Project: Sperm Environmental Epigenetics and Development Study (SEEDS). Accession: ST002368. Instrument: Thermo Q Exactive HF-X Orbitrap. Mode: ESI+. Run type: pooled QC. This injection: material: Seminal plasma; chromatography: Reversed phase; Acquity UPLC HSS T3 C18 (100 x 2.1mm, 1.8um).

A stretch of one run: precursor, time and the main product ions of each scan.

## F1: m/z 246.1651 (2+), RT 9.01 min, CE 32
70.065 ... 11
71.086 ... 7
112.087 ... 6
114.103 ... 9
175.119 ... 6
180.108 ... 21
183.912 ... 17
195.132 ... 7
199.943 ... 6
217.953 ... 7
228.153 ... 14
237.160 ... 100
237.662 ... 26
246.165 ... 26

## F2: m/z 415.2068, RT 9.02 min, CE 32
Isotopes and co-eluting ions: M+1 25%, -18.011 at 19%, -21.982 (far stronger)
353.173 ... 2
371.192 ... 1
397.201 ... 2
415.207 ... 100

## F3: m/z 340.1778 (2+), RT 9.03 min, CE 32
50.497 ... 55
64.948 ... 62
100.112 ... 80
129.202 ... 61
216.346 ... 64
657.368 ... 100

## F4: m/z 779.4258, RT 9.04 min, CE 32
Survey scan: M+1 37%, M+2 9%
311.131 ... 2
329.142 ... 8
337.144 ... 3
347.153 ... 24
355.158 ... 9
365.164 ... 3
373.168 ... 11
391.179 ... 27
409.189 ... 100
779.422 ... 2

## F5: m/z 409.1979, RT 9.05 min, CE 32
153.023 ... 3
165.022 ... 4
167.038 ... 3
209.049 ... 3
221.086 ... 4
229.090 ... 6
311.132 ... 10
329.142 ... 31
337.147 ... 9
347.153 ... 76
355.158 ... 29
365.165 ... 10
373.169 ... 32
391.179 ... 100

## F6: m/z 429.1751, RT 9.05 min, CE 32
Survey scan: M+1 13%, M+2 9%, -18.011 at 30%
187.006 ... 18
241.052 ... 14
335.114 ... 15
339.128 ... 82
341.100 ... 32
343.116 ... 42
361.126 ... 94
367.122 ... 43
375.135 ... 15
379.137 ... 85
393.142 ... 29
397.149 ... 82
411.152 ... 100
429.169 ... 79

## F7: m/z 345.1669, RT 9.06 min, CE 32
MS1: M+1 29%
72.938 ... 1
107.050 ... 1
213.091 ... 1
231.104 ... 1
296.953 ... 1
302.778 ... 1
314.965 ... 1
327.168 ... 4
345.170 ... 100

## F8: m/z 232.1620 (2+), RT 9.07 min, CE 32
84.081 ... 13
85.029 ... 11
143.070 ... 14
166.104 ... 18
173.050 ... 13
183.912 ... 23
201.045 ... 23
201.923 ... 6
214.152 ... 8
217.955 ... 10
219.028 ... 8
223.157 ... 100
223.658 ... 23
428.277 ... 10

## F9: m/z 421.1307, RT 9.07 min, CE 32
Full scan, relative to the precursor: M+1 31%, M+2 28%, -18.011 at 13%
72.937 ... 5
86.096 ... 4
120.081 ... 4
129.103 ... 4
208.097 ... 4
263.040 ... 12
277.054 ... 7
281.050 ... 7
302.809 ... 4
329.087 ... 10
331.099 ... 6
385.111 ... 18
403.119 ... 100
421.136 ... 14

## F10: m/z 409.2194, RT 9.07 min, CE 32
153.026 ... 3
167.037 ... 4
209.051 ... 3
221.087 ... 5
229.092 ... 6
311.131 ... 8
329.142 ... 32
337.145 ... 11
347.061 ... 5
347.153 ... 80
355.159 ... 29
365.160 ... 12
373.168 ... 30
391.180 ... 100

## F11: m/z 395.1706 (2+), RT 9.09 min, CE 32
91.054 ... 7
107.049 ... 7
119.049 ... 9
136.076 ... 100
137.079 ... 5
273.137 ... 6
313.640 ... 11
329.145 ... 10
337.658 ... 17
338.161 ... 5
377.231 ... 15
386.165 ... 5
386.657 ... 5
626.278 ... 13

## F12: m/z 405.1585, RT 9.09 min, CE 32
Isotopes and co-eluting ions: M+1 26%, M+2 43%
72.081 ... 16
136.075 ... 45
165.055 ... 28
182.081 ... 19
261.082 ... 18
263.059 ... 20
279.093 ... 36
289.073 ... 25
291.091 ... 25
303.159 ... 13
307.086 ... 30
369.143 ... 16
373.199 ... 74
387.151 ... 100

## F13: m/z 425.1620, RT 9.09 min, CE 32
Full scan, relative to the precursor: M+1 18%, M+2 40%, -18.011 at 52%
238.065 ... 23
345.120 ... 46
363.126 ... 96
371.138 ... 44
389.147 ... 76
407.143 ... 100

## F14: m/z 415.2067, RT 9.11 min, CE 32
227.062 ... 15
245.071 ... 30
263.083 ... 13
275.038 ... 6
415.203 ... 100

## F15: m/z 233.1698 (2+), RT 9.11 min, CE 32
84.081 ... 10
153.115 ... 9
155.038 ... 7
167.112 ... 13
173.048 ... 12
201.046 ... 19
201.160 ... 6
210.167 ... 36
210.669 ... 8
215.159 ... 26
219.023 ... 9
224.165 ... 100
224.667 ... 25
402.298 ... 5

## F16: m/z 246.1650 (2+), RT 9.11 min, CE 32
70.065 ... 8
114.103 ... 13
180.107 ... 15
183.912 ... 100
185.929 ... 11
199.943 ... 34
201.923 ... 24
203.939 ... 14
213.959 ... 32
217.954 ... 49
228.154 ... 11
231.970 ... 19
237.160 ... 86
237.662 ... 18

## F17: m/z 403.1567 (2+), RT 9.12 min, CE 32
56.145 ... 20
77.061 ... 20
84.045 ... 18
86.097 ... 36
88.040 ... 51
105.802 ... 21
120.057 ... 46
136.076 ... 100
165.055 ... 59
182.082 ... 63
271.001 ... 27
371.639 ... 32
378.053 ... 20
380.168 ... 26

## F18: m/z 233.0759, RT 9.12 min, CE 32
84.081 ... 11
84.960 ... 4
153.114 ... 8
155.038 ... 6
167.112 ... 13
173.049 ... 15
201.046 ... 18
201.162 ... 6
205.010 ... 5
210.167 ... 34
215.159 ... 25
219.025 ... 9
224.165 ... 100
233.076 ... 41

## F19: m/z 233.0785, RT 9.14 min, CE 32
84.080 ... 10
84.960 ... 17
99.080 ... 9
155.038 ... 20
173.049 ... 63
189.016 ... 14
191.059 ... 11
201.046 ... 78
205.012 ... 18
210.167 ... 25
215.159 ... 18
219.023 ... 41
224.164 ... 72
233.076 ... 100

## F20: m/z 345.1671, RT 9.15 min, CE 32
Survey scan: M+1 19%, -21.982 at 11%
327.158 ... 3
345.167 ... 100

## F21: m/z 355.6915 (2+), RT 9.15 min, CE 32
84.044 ... 13
85.065 ... 11
86.097 ... 100
107.085 ... 12
115.076 ... 12
131.086 ... 14
132.102 ... 95
145.102 ... 11
197.129 ... 46
225.123 ... 10
261.022 ... 15
301.213 ... 41
319.227 ... 36
337.237 ... 13

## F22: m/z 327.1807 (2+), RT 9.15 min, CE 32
84.960 ... 21
98.984 ... 100
110.072 ... 43
136.076 ... 84
156.077 ... 60
174.994 ... 25
227.663 ... 27
262.269 ... 22
299.203 ... 26
313.204 ... 28
345.052 ... 27
436.380 ... 23
447.813 ... 23
472.284 ... 47

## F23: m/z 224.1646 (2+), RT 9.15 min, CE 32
105.936 ... 4
145.966 ... 3
149.962 ... 8
163.977 ... 3
177.968 ... 3
192.109 ... 3
195.914 ... 4
196.921 ... 2
208.033 ... 9
210.015 ... 3
215.164 ... 2
226.044 ... 100
227.042 ... 14
228.022 ... 9

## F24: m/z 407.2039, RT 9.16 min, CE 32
305.174 ... 2
315.130 ... 4
319.121 ... 2
327.129 ... 2
333.139 ... 7
337.122 ... 3
345.137 ... 7
353.146 ... 2
361.129 ... 2
363.131 ... 3
371.149 ... 5
375.215 ... 9
389.163 ... 31
407.199 ... 100

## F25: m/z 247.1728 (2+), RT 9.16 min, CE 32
70.065 ... 6
114.103 ... 9
167.118 ... 12
181.115 ... 8
208.151 ... 6
215.166 ... 13
215.661 ... 5
224.170 ... 34
224.671 ... 7
229.162 ... 21
229.663 ... 7
238.168 ... 100
238.669 ... 24
247.172 ... 28

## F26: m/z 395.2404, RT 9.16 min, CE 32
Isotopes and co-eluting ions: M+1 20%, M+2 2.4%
377.230 ... 19
395.241 ... 100

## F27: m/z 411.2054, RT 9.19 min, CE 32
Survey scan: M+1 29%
169.888 ... 6
295.092 ... 10
297.047 ... 7
298.057 ... 9
331.156 ... 15
337.154 ... 6
339.165 ... 7
349.169 ... 63
357.177 ... 26
365.132 ... 6
366.132 ... 10
375.184 ... 47
393.189 ... 100
397.194 ... 10

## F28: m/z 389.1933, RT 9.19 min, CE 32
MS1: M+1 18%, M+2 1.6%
371.181 ... 4
389.193 ... 100

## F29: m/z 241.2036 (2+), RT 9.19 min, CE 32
58.065 ... 95
67.054 ... 3
81.070 ... 18
84.080 ... 7
95.085 ... 5
123.117 ... 43
124.120 ... 3
140.143 ... 12
143.086 ... 3
183.912 ... 7
241.204 ... 100
342.264 ... 85
343.267 ... 14
464.375 ... 2

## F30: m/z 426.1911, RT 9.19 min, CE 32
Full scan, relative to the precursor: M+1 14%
140.002 ... 11
235.075 ... 6
253.086 ... 19
271.096 ... 18
283.134 ... 7
301.143 ... 19
311.128 ... 6
319.153 ... 10
329.139 ... 8
350.176 ... 4
368.186 ... 7
394.165 ... 99
412.176 ... 100
426.190 ... 9

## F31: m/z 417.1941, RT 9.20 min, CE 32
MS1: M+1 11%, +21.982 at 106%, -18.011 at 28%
145.101 ... 30
147.118 ... 34
299.199 ... 100
317.211 ... 36
338.662 ... 20

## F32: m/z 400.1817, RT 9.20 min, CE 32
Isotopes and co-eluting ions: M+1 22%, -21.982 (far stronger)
62.981 ... 1
84.045 ... 1
100.038 ... 1
104.096 ... 1
173.030 ... 3
176.065 ... 13
179.117 ... 1
186.051 ... 8
207.112 ... 4
259.106 ... 2
269.089 ... 2
287.099 ... 10
289.147 ... 1
400.182 ... 100

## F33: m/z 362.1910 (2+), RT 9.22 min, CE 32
51.415 ... 1
78.780 ... 1
90.542 ... 1
90.552 ... 1
149.111 ... 1
235.148 ... 1
344.120 ... 1
362.192 ... 100
437.365 ... 1
701.393 ... 13
702.394 ... 4

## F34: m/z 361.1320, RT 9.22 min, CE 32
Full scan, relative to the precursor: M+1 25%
155.167 ... 32
299.131 ... 52
302.792 ... 39
317.142 ... 100
343.122 ... 58

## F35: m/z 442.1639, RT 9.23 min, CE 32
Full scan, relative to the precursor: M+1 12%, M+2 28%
69.045 ... 31
69.947 ... 16
71.932 ... 19
103.051 ... 18
201.918 ... 21
297.055 ... 100
302.767 ... 25
374.151 ... 24
382.146 ... 32
392.156 ... 45
410.146 ... 67
428.149 ... 30
439.803 ... 19

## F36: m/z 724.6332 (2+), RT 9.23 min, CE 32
101.071 ... 16
110.072 ... 60
120.081 ... 27
129.102 ... 100
147.076 ... 16
186.124 ... 16
381.170 ... 23
381.675 ... 23
487.743 ... 14
715.883 ... 76
716.361 ... 48
720.366 ... 26
724.625 ... 41
890.435 ... 14

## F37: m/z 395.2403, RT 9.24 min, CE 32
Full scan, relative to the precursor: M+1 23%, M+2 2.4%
377.229 ... 15
395.240 ... 100

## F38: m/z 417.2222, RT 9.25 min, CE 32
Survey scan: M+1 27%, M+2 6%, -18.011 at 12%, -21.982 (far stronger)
355.189 ... 1
373.195 ... 1
399.222 ... 2
417.223 ... 100

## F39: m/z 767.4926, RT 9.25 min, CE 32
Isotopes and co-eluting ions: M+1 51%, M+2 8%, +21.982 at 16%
70.065 ... 2
72.081 ... 2
84.044 ... 1
86.096 ... 7
110.072 ... 5
315.182 ... 2
333.187 ... 3
341.197 ... 2
359.208 ... 3
377.225 ... 12
395.240 ... 100

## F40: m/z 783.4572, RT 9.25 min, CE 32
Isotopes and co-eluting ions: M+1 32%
313.147 ... 2
331.158 ... 9
339.158 ... 2
349.169 ... 24
357.174 ... 16
367.179 ... 3
375.184 ... 14
393.195 ... 32
411.205 ... 100
783.451 ... 2

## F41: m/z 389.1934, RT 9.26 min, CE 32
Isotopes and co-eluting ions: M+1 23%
371.182 ... 5
389.193 ... 100

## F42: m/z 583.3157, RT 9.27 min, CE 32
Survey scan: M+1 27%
72.081 ... 2
84.044 ... 2
86.096 ... 1
313.145 ... 2
331.160 ... 10
339.157 ... 2
349.169 ... 18
357.173 ... 15
367.179 ... 4
375.186 ... 14
393.195 ... 32
411.076 ... 3
411.205 ... 100
583.307 ... 2

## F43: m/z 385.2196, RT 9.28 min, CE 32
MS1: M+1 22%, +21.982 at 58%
72.937 ... 1
81.070 ... 1
122.927 ... 1
229.075 ... 2
231.078 ... 2
385.221 ... 100

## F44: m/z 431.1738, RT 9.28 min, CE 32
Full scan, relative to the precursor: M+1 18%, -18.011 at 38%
55.967 ... 15
72.928 ... 15
176.985 ... 15
191.003 ... 45
341.145 ... 100
343.110 ... 20
345.132 ... 46
363.144 ... 73
369.139 ... 62
381.156 ... 71
395.160 ... 33
399.164 ... 62
413.165 ... 53

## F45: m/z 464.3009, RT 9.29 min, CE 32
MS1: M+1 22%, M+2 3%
81.070 ... 5
86.097 ... 4
110.096 ... 3
119.088 ... 3
138.091 ... 16
156.102 ... 6
184.097 ... 30
261.184 ... 3
348.216 ... 8
364.231 ... 3
418.293 ... 3
428.278 ... 3
446.289 ... 16
464.304 ... 100

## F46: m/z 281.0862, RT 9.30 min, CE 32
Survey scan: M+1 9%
119.085 ... 4
130.982 ... 7
166.983 ... 3
193.035 ... 3
211.046 ... 3
217.033 ... 3
235.046 ... 9
237.062 ... 3
249.061 ... 11
253.051 ... 4
263.178 ... 3
267.071 ... 100
269.085 ... 3
281.083 ... 7

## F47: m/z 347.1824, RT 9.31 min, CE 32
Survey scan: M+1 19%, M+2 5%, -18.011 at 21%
329.173 ... 4
347.183 ... 100

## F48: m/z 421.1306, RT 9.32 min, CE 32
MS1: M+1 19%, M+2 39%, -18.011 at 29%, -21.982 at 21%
259.042 ... 10
277.063 ... 12
295.077 ... 9
308.158 ... 15
315.112 ... 32
329.094 ... 9
333.137 ... 11
336.249 ... 10
367.105 ... 25
375.171 ... 18
385.115 ... 56
389.164 ... 63
403.126 ... 100
407.169 ... 14

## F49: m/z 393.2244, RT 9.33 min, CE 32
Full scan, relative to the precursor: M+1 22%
375.213 ... 8
393.220 ... 100

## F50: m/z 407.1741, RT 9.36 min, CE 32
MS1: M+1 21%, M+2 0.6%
165.023 ... 2
179.038 ... 2
221.047 ... 3
245.085 ... 2
247.064 ... 2
263.095 ... 2
301.152 ... 2
319.157 ... 3
327.121 ... 2
345.132 ... 3
353.141 ... 4
371.153 ... 13
389.163 ... 35
407.174 ... 100

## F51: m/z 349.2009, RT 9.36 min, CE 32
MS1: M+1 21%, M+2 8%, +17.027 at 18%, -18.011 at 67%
119.086 ... 30
131.085 ... 28
183.118 ... 26
237.127 ... 24
255.138 ... 27
259.169 ... 26
261.186 ... 53
271.172 ... 24
277.159 ... 25
287.164 ... 32
295.170 ... 63
305.175 ... 24
313.181 ... 100
331.192 ... 71

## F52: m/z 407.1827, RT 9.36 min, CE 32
165.023 ... 5
221.048 ... 10
223.065 ... 5
239.057 ... 5
245.087 ... 6
247.064 ... 6
263.097 ... 6
301.150 ... 9
319.161 ... 11
327.121 ... 6
345.135 ... 7
353.143 ... 12
371.153 ... 36
389.164 ... 100

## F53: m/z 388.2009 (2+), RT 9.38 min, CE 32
97.292 ... 24
140.169 ... 16
287.979 ... 16
301.143 ... 20
371.180 ... 100
491.571 ... 21
526.076 ... 17
724.609 ... 20

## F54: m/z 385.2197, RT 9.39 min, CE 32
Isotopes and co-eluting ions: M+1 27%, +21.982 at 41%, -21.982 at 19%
101.079 ... 1
219.951 ... 1
385.220 ... 100

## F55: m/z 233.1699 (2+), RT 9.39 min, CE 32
84.960 ... 17
155.037 ... 22
167.111 ... 12
173.049 ... 69
183.033 ... 10
187.001 ... 10
191.059 ... 11
201.046 ... 100
205.012 ... 19
210.167 ... 26
215.158 ... 23
219.023 ... 53
224.165 ... 86
224.666 ... 24

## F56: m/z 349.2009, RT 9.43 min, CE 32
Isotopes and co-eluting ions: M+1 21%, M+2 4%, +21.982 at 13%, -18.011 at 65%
81.070 ... 22
131.086 ... 21
169.101 ... 24
183.116 ... 21
237.128 ... 21
243.177 ... 22
255.139 ... 23
259.170 ... 22
261.186 ... 53
277.158 ... 26
287.162 ... 30
295.170 ... 66
313.180 ... 100
331.190 ... 77

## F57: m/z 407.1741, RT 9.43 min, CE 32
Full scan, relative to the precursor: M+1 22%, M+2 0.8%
165.023 ... 4
181.017 ... 4
199.029 ... 3
221.047 ... 7
239.058 ... 4
245.084 ... 3
247.063 ... 4
263.097 ... 4
265.074 ... 11
283.085 ... 6
319.160 ... 6
371.153 ... 16
389.164 ... 44
407.175 ... 100

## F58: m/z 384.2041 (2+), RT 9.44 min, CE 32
85.346 ... 1
96.045 ... 1
147.176 ... 1
155.009 ... 1
194.153 ... 4
212.165 ... 7
225.149 ... 5
230.176 ... 5
323.124 ... 3
341.136 ... 1
366.164 ... 4
384.204 ... 100
745.419 ... 7
746.429 ... 2

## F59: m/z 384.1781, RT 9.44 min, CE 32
194.155 ... 54
212.165 ... 100
225.148 ... 62
230.175 ... 48
302.764 ... 12
323.131 ... 31
366.170 ... 66

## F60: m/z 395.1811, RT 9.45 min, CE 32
79.055 ... 4
178.983 ... 7
205.001 ... 5
231.015 ... 5
287.077 ... 7
335.159 ... 6
353.167 ... 4
357.166 ... 12
359.127 ... 9
359.148 ... 9
375.175 ... 100
375.282 ... 5
377.156 ... 18
393.185 ... 7

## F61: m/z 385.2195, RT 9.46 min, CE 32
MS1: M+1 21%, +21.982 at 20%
96.298 ... 1
385.220 ... 100

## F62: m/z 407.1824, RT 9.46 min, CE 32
146.097 ... 10
165.023 ... 9
181.018 ... 9
221.047 ... 16
239.057 ... 10
245.085 ... 8
247.063 ... 11
260.183 ... 11
263.098 ... 9
265.075 ... 24
283.084 ... 13
319.159 ... 14
371.154 ... 33
389.163 ... 100

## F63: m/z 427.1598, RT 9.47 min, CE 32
132.997 ... 9
144.998 ... 7
187.007 ... 37
205.017 ... 10
206.896 ... 7
283.065 ... 14
341.107 ... 8
359.112 ... 17
365.133 ... 9
377.123 ... 28
391.129 ... 10
395.134 ... 88
409.132 ... 100
413.146 ... 27

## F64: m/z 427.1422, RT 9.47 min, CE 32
101.950 ... 5
118.981 ... 7
132.996 ... 9
187.005 ... 18
205.018 ... 10
283.062 ... 19
341.106 ... 9
351.110 ... 6
359.115 ... 12
377.120 ... 26
391.122 ... 8
395.133 ... 59
409.135 ... 100
413.146 ... 20

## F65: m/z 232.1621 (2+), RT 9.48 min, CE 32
55.055 ... 55
83.085 ... 81
84.081 ... 58
131.084 ... 16
143.069 ... 19
173.113 ... 100
173.614 ... 20
182.117 ... 29
183.912 ... 24
201.046 ... 23
214.156 ... 19
234.149 ... 30
319.238 ... 25
363.229 ... 44

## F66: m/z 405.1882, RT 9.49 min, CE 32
72.937 ... 11
261.066 ... 8
265.073 ... 8
277.052 ... 16
278.055 ... 15
279.067 ... 12
295.062 ... 6
317.108 ... 35
335.118 ... 52
343.098 ... 15
361.107 ... 23
369.118 ... 41
373.197 ... 23
387.132 ... 100

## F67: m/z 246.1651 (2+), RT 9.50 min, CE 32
55.054 ... 22
83.085 ... 26
114.103 ... 46
162.128 ... 20
183.912 ... 100
187.115 ... 38
196.121 ... 43
199.944 ... 32
201.922 ... 25
213.959 ... 32
217.954 ... 46
228.190 ... 14
231.970 ... 25
288.198 ... 18

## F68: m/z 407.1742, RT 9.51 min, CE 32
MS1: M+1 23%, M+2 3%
165.022 ... 4
181.018 ... 4
221.048 ... 6
239.059 ... 3
245.086 ... 4
247.064 ... 4
263.097 ... 4
265.075 ... 8
301.152 ... 3
319.162 ... 4
353.142 ... 3
371.153 ... 14
389.164 ... 36
407.174 ... 100

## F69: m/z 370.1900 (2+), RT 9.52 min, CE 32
81.070 ... 5
95.085 ... 7
121.102 ... 7
131.086 ... 5
145.101 ... 5
297.182 ... 9
301.145 ... 7
315.196 ... 9
316.202 ... 8
319.158 ... 7
334.210 ... 5
389.163 ... 100
390.167 ... 17
407.174 ... 16

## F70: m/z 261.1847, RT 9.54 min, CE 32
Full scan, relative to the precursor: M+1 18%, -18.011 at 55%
81.070 ... 7
91.054 ... 6
95.086 ... 11
105.070 ... 9
119.086 ... 14
131.086 ... 9
133.101 ... 11
145.101 ... 11
147.117 ... 8
159.116 ... 10
201.165 ... 11
225.165 ... 11
243.175 ... 15
261.184 ... 100

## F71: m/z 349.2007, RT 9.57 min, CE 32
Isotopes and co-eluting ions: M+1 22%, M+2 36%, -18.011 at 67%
81.070 ... 27
119.086 ... 35
131.085 ... 32
145.101 ... 30
169.101 ... 29
183.117 ... 29
237.128 ... 26
259.170 ... 31
261.185 ... 48
295.170 ... 53
299.202 ... 37
313.180 ... 100
317.212 ... 32
331.190 ... 73

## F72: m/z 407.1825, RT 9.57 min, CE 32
165.022 ... 10
181.018 ... 12
221.048 ... 18
239.059 ... 8
245.088 ... 8
247.064 ... 11
263.098 ... 11
265.074 ... 22
301.151 ... 8
319.158 ... 13
345.133 ... 7
353.143 ... 9
371.153 ... 41
389.164 ... 100

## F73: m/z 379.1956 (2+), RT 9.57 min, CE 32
81.071 ... 19
95.086 ... 14
121.101 ... 27
145.101 ... 13
301.146 ... 16
315.197 ... 16
359.171 ... 16
361.176 ... 81
371.152 ... 31
377.188 ... 100
387.150 ... 13
388.149 ... 14
389.165 ... 86
407.172 ... 35

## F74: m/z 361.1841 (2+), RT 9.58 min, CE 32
55.934 ... 24
72.938 ... 20
81.071 ... 20
95.086 ... 35
121.102 ... 27
166.981 ... 20
301.146 ... 30
343.105 ... 67
359.093 ... 22
371.155 ... 61
379.189 ... 33
389.163 ... 100
390.174 ... 29
407.176 ... 19

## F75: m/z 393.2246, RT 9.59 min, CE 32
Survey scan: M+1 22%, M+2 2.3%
375.213 ... 2
393.225 ... 100

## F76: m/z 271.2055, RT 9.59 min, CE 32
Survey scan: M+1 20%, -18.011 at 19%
117.070 ... 6
131.086 ... 12
143.085 ... 5
145.101 ... 13
157.101 ... 7
159.117 ... 15
171.117 ... 9
173.135 ... 8
183.117 ... 7
197.132 ... 6
201.128 ... 7
213.165 ... 10
253.201 ... 12
271.209 ... 100

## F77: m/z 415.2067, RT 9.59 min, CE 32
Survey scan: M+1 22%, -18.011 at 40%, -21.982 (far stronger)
62.982 ... 1
77.969 ... 1
116.992 ... 1
173.056 ... 2
175.034 ... 1
299.124 ... 6
343.116 ... 1
353.120 ... 1
357.203 ... 1
361.127 ... 2
375.217 ... 3
379.193 ... 7
397.199 ... 50
415.207 ... 100

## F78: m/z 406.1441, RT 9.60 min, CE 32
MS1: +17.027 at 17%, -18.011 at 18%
55.935 ... 20
72.937 ... 14
250.071 ... 9
263.077 ... 15
268.037 ... 20
277.052 ... 34
291.068 ... 16
294.053 ... 10
307.060 ... 10
318.130 ... 20
336.139 ... 13
363.126 ... 17
388.135 ... 50
406.140 ... 100

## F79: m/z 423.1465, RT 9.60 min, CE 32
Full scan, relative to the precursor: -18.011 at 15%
199.041 ... 5
247.059 ... 5
283.064 ... 5
317.137 ... 8
343.112 ... 5
361.115 ... 7
369.123 ... 16
373.168 ... 6
377.189 ... 13
387.131 ... 42
391.180 ... 38
405.142 ... 100
406.152 ... 6
409.186 ... 6

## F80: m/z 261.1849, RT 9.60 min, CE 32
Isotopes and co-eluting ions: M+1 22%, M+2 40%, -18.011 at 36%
81.070 ... 14
95.086 ... 15
105.070 ... 17
119.086 ... 21
121.102 ... 14
131.085 ... 13
133.101 ... 19
145.065 ... 18
145.102 ... 13
159.117 ... 16
225.167 ... 14
243.136 ... 13
243.184 ... 16
261.183 ... 100

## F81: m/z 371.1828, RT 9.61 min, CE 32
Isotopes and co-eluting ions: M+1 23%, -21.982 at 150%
301.142 ... 1
371.183 ... 100

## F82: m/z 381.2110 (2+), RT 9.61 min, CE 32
81.070 ... 6
93.070 ... 5
95.085 ... 5
121.101 ... 10
131.085 ... 5
263.198 ... 4
299.201 ... 23
317.210 ... 17
335.221 ... 5
373.169 ... 15
391.179 ... 100
392.184 ... 17
409.190 ... 55
410.192 ... 7

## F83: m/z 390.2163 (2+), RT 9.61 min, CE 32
97.542 ... 10
97.556 ... 12
97.808 ... 8
121.101 ... 16
175.112 ... 7
299.200 ... 31
317.211 ... 20
372.190 ... 67
373.185 ... 54
377.195 ... 19
392.187 ... 17
409.189 ... 100
410.200 ... 14

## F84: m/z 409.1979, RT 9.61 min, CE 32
223.065 ... 12
225.079 ... 7
241.075 ... 6
243.091 ... 3
249.078 ... 5
267.091 ... 5
303.173 ... 8
321.180 ... 7
329.140 ... 12
345.174 ... 3
347.153 ... 15
355.158 ... 16
373.169 ... 45
391.179 ... 100

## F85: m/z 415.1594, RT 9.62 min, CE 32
62.982 ... 1
116.993 ... 2
173.055 ... 4
291.074 ... 1
299.124 ... 11
343.120 ... 2
353.125 ... 2
361.130 ... 3
375.217 ... 5
379.194 ... 13
397.200 ... 100

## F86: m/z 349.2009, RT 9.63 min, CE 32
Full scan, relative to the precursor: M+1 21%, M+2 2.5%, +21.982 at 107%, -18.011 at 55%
131.086 ... 18
169.101 ... 18
173.096 ... 19
183.117 ... 18
253.160 ... 17
259.157 ... 18
261.187 ... 19
271.164 ... 25
277.158 ... 31
295.170 ... 44
299.200 ... 26
313.180 ... 100
317.210 ... 23
331.190 ... 63

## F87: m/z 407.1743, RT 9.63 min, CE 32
201.038 ... 4
249.056 ... 2
265.073 ... 4
283.086 ... 3
319.134 ... 8
327.121 ... 3
337.142 ... 5
345.131 ... 9
353.139 ... 3
363.130 ... 3
371.145 ... 16
375.215 ... 5
389.158 ... 40
407.169 ... 100

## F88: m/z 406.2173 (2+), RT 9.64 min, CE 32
268.040 ... 20
277.053 ... 31
291.068 ... 13
317.106 ... 11
318.117 ... 41
336.123 ... 49
345.124 ... 14
363.129 ... 13
370.133 ... 22
371.142 ... 19
374.205 ... 26
388.139 ... 100
389.159 ... 48
789.445 ... 31

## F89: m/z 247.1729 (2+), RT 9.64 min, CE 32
55.055 ... 28
83.086 ... 46
84.960 ... 9
114.103 ... 59
174.126 ... 22
184.914 ... 19
188.123 ... 100
188.625 ... 16
197.129 ... 35
229.122 ... 10
232.926 ... 13
233.043 ... 11
290.210 ... 31
349.261 ... 20

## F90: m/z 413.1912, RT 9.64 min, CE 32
64.970 ... 3
72.048 ... 3
91.055 ... 5
171.006 ... 5
171.041 ... 4
189.017 ... 5
297.109 ... 3
301.141 ... 24
377.166 ... 20
395.181 ... 100

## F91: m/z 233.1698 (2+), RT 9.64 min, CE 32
55.055 ... 10
83.085 ... 17
84.081 ... 11
84.960 ... 18
99.081 ... 10
155.038 ... 26
173.049 ... 73
174.120 ... 30
189.017 ... 15
191.060 ... 11
201.046 ... 100
205.011 ... 22
219.021 ... 44
365.245 ... 12
